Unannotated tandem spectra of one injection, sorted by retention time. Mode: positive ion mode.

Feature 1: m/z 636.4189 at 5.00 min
88.1133:3 257.1913:8 269.1894:3 281.0924:5 281.1285:4 507.1720:8 549.3098:3 563.2371:18 619.2960:100 619.3511:2 636.4178:20

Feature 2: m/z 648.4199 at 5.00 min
83.0870:3 100.1132:11 184.0691:3 479.0810:4 549.3028:14 566.3749:1 578.1758:2 578.1902:4 578.2194:1 648.4196:100

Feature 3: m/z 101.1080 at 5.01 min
53.0417:4 55.0577:49 56.0612:93 59.0645:44 60.0477:7 60.0544:4 83.0867:5 84.0912:100

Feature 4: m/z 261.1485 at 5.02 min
54.9929:7 56.9694:9 98.9765:100 99.9808:32 140.0056:21 140.9961:11 141.0103:18 158.9972:23 159.0363:11 160.0011:11 160.0388:34 201.0261:17 201.0569:32 201.0707:4 220.0878:13

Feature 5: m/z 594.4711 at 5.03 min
83.0871:6 100.1120:36 247.1689:10 379.3582:12 463.3873:3 477.3683:13 477.3868:3 594.4706:100

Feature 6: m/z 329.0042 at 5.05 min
98.9856:100 174.9918:51 176.9912:29 251.0087:9 252.9950:37 253.0105:5 329.0023:66

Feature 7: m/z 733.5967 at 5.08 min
184.0737:29 675.5442:100 733.5955:17

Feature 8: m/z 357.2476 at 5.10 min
100.1140:8 118.9229:15 162.9474:26 222.0176:8 236.2299:1 236.2454:5 264.2575:5 266.1453:2 348.2450:44 357.2521:100

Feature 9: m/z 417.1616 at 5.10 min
57.0717:2 86.1017:1 88.0767:2 147.1185:2 162.9535:6 165.0260:2 210.9966:4 215.1412:2 215.1510:2 228.9956:2 229.0144:6 271.1967:2 271.2036:4 279.1120:8 335.1719:2 348.2424:4 357.2520:32 357.7549:4 361.0833:3 361.1048:3 400.3543:4 417.1572:100

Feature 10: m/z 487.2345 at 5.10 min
117.0112:2 147.0195:11 147.1137:6 165.0335:4 210.9899:6 305.0238:23 361.1017:14 417.1573:100 417.1822:6 487.2384:58

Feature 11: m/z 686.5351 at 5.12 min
59.0650:3 184.0724:28 413.2609:7 474.4652:3 492.4868:11 514.4597:25 531.3217:5 587.3339:7 638.4572:30 675.5398:100 675.5895:5 686.5336:83

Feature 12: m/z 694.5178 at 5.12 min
74.0977:4 184.0697:1 448.7791:3 474.4709:4 492.4800:6 492.5018:1 579.5335:62 654.4335:2 664.9838:11 677.5048:2 694.5177:100

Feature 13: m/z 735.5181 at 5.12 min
184.0735:27 185.0768:10 186.0802:3 444.2170:2 459.7740:2 514.4510:3 552.4800:11 557.1572:2 616.1853:2 617.1657:5 617.2007:4 638.4442:12 676.4544:16 676.5510:26 677.5483:100 697.5281:19 705.5071:8

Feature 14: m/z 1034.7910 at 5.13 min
638.4399:6 638.4698:6 697.4713:3 697.5264:100 698.5396:5 722.4184:6 1034.7994:62

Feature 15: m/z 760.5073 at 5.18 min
184.0733:32 185.0765:4 701.5612:9 702.5640:100

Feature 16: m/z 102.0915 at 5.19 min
58.0681:9 60.0480:100 60.0843:14 74.0978:7 84.0849:3 102.0938:77

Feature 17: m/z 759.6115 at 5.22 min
184.0742:28 701.5596:100 759.6095:19

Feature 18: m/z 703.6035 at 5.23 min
125.0000:3 184.0735:100 185.0767:47 186.0780:22 685.5524:8 701.3181:3

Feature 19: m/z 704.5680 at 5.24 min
125.0006:1 184.0736:25 185.0766:11 186.0780:10 187.0812:1 686.5563:1 701.5588:1 704.5669:100

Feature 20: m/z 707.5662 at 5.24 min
494.4871:2 500.4815:1 518.4844:1 518.5019:1 524.4987:14 648.4913:23 707.5647:100

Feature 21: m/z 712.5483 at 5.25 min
184.0725:44 500.4783:5 518.4910:3 540.4740:26 664.4661:35 683.0090:4 701.5569:100

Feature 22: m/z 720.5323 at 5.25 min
100.1128:3 500.4831:4 518.4930:4 621.3466:100 690.9930:4 720.5299:62

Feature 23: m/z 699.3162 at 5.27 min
184.0713:83 516.4727:45 639.4507:25 640.4755:100

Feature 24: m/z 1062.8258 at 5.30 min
104.1103:2 184.0710:4 540.4764:2 640.4630:2 664.4721:11 699.5301:8 700.5443:6 701.5573:69 702.5679:2 703.5746:2 712.5396:4 723.5379:68 724.5151:2 724.5466:10 725.5576:3 725.5698:3 750.4937:1 804.0837:1 1031.6760:2 1042.0562:3 1062.8197:100

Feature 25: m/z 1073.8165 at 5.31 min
540.4783:4 664.4698:12 721.4445:4 723.5426:100 724.5455:5 1073.8147:76

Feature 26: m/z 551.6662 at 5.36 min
59.0632:19 88.1166:2 100.1116:3 239.1546:1 431.3178:3 469.3185:1 551.6631:100

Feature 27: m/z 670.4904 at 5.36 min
119.0859:21 385.2950:3 413.3271:3 519.3683:4 533.3738:6 653.4421:100

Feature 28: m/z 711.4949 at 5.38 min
59.0630:3 528.4748:59 652.4684:100

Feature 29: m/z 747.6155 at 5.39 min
184.0733:26 689.5590:100 747.6069:19

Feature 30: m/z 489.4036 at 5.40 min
59.0624:22 98.0979:3 489.4071:100

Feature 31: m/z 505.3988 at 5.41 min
59.0636:100 84.0832:3 282.0488:6 379.1604:10 392.2265:5 413.7349:5 422.1994:8 429.3871:3 470.3641:8 470.3886:16

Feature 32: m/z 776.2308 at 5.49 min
184.0751:11 185.0785:3 223.0680:7 266.9992:9 281.0515:14 297.0833:6 341.0154:8 355.0705:42 371.1021:34 429.0893:19 445.1179:19 503.1068:16 519.1471:7 593.4564:34 616.1755:8 617.1840:14 717.4477:44 730.5363:4 741.1815:12 741.2122:5 749.5576:4 776.2318:100

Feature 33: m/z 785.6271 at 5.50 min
184.0730:25 727.5737:100

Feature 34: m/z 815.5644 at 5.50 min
184.0742:9 185.0716:3 186.0776:2 219.1738:32 233.1921:12 599.5057:4 609.2717:3 625.5106:2 626.5123:8 626.5342:2 698.5824:3 728.5654:7 749.5618:3 752.5159:2 755.5223:2 756.5356:9 756.5583:5 757.5482:44 785.5087:4 798.5245:6 798.5522:6 815.5678:100

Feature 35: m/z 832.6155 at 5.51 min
184.0727:21 563.3563:3 647.4469:7 647.4941:4 676.4412:3 687.4868:7 750.5538:6 774.5612:100

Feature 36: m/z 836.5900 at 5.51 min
184.0735:12 409.1734:4 490.2998:4 600.5034:5 651.5369:24 695.4465:3 717.4215:2 717.4714:3 753.5404:3 754.5226:6 776.4787:3 776.5077:3 776.5662:3 778.5384:100 792.5134:16 818.5930:2 826.5090:3

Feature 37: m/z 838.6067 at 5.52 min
184.0729:11 753.5225:3 780.5529:100 838.6010:25

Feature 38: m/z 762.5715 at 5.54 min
184.0728:15 337.2766:1 621.4849:13 704.5305:3 704.5714:1 745.4430:1 745.5681:1 760.1258:1 762.5602:100

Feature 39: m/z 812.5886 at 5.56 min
184.0738:16 626.5226:2 627.5249:9 752.5132:3 754.5363:100 812.5974:40

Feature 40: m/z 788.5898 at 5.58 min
184.0727:17 730.5364:100 788.5928:30

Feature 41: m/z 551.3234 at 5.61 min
327.0770:14 383.1185:3 383.1437:30 439.2012:81 495.2641:48 551.3245:100

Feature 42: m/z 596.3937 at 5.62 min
383.1337:10 439.2013:16 439.2139:3 495.2436:5 495.2756:19 551.3306:34 596.3853:100

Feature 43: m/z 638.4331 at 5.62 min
88.1130:4 223.0546:3 271.2056:3 279.1123:5 335.1752:4 453.1247:4 509.1866:18 565.2500:15 621.3075:100

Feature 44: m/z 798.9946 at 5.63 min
124.9942:30 184.0596:22 184.0754:100 391.2832:32 613.5171:26 613.5416:26 681.5256:14

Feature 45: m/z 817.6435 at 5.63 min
184.0747:17 217.1612:3 219.1732:12 364.1880:3 526.3022:3 576.2729:4 632.3389:3 688.3893:4 716.5800:2 718.5139:2 730.5368:100 744.4550:7 759.5591:7 759.5850:4 782.5137:2

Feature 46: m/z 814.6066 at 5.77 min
184.0731:14 756.5529:100 814.6046:18

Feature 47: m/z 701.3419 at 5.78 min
184.0756:100

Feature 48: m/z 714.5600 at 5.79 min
184.0731:43 520.5106:4 542.4929:26 573.4865:21 666.4846:42 703.5736:100 704.5739:5 714.5496:63

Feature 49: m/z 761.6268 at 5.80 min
184.0737:25 703.5749:100 761.6205:18

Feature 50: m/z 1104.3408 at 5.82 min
184.0720:11 542.4778:5 666.4895:18 667.4851:2 703.5747:90 704.5742:9 725.5556:100 726.5483:7 726.5709:8 743.4755:5 779.5541:2 780.5569:10 780.5887:5 802.5066:2 802.5510:11 1104.3368:70

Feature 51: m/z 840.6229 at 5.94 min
184.0732:13 782.5662:100

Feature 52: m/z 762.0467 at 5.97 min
184.0725:7 185.0769:2 308.3025:1 472.2521:3 478.3308:3 500.3087:6 502.3304:4 528.3532:1 573.4941:3 577.5148:2 599.5016:3 621.4886:3 633.9161:1 678.4541:2 703.4727:2 703.5574:2 703.5783:5 744.5568:1 748.5718:2 749.0537:3 749.0767:1 762.0427:100

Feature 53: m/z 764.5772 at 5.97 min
184.0733:32 337.2718:8 579.5365:3 623.5018:100 706.5368:14

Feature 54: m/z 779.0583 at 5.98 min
146.9817:12 184.0731:34 568.5096:10 569.5132:12 573.4890:16 595.4681:56 596.4675:18 621.4899:6 628.5318:6 645.4900:6 692.4964:23 693.5076:17 694.4862:8 719.4580:46 720.4625:30 729.5880:11 745.4839:10 746.4913:6 751.5666:75 752.5684:69 753.5792:36 779.0495:100

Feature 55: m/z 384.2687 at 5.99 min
69.0683:6 82.0633:5 88.1116:3 100.1119:18 118.9194:4 162.9473:80 180.9570:12 184.0771:11 222.0250:21 253.1557:4 255.1184:14 262.2489:10 262.2644:6 288.9433:9 322.2431:7 323.9836:13 367.2744:10 375.2657:100

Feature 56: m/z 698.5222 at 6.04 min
119.0861:20 413.3258:3 547.3980:4 561.3807:2 681.4717:100

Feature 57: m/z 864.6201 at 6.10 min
184.0736:11 806.5683:100 864.6226:17

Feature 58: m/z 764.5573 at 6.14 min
184.0730:23 579.5298:2 623.5025:100

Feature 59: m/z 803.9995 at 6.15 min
146.9811:5 184.0733:45 185.0773:4 313.2744:2 599.4999:7 621.4823:80 745.4757:100 758.5700:43 782.5666:49 783.5656:38 784.5695:23

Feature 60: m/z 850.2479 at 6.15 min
184.0746:39 221.0845:4 223.0795:11 281.0520:47 297.0880:10 341.0215:22 355.0702:100 371.1033:62 429.0845:28 445.1003:17 445.1206:33 503.1126:11 790.5922:34 815.1875:14 815.2054:12 815.2340:17

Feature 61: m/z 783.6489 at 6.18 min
86.0980:4 125.0004:9 184.0728:100 185.0756:42 496.3403:2 497.3439:3 781.0717:10

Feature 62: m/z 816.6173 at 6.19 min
184.0732:15 758.5685:100 816.6160:21

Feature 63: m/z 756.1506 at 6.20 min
184.0724:100 185.0732:2

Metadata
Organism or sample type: Homo sapiens
This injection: clinical group: scleroderma, high risk, borderline pulmonary pressures; material: plasma; treatment: rest; method: reversed-phase LC-MS, positive mode, QTOF
Dataset: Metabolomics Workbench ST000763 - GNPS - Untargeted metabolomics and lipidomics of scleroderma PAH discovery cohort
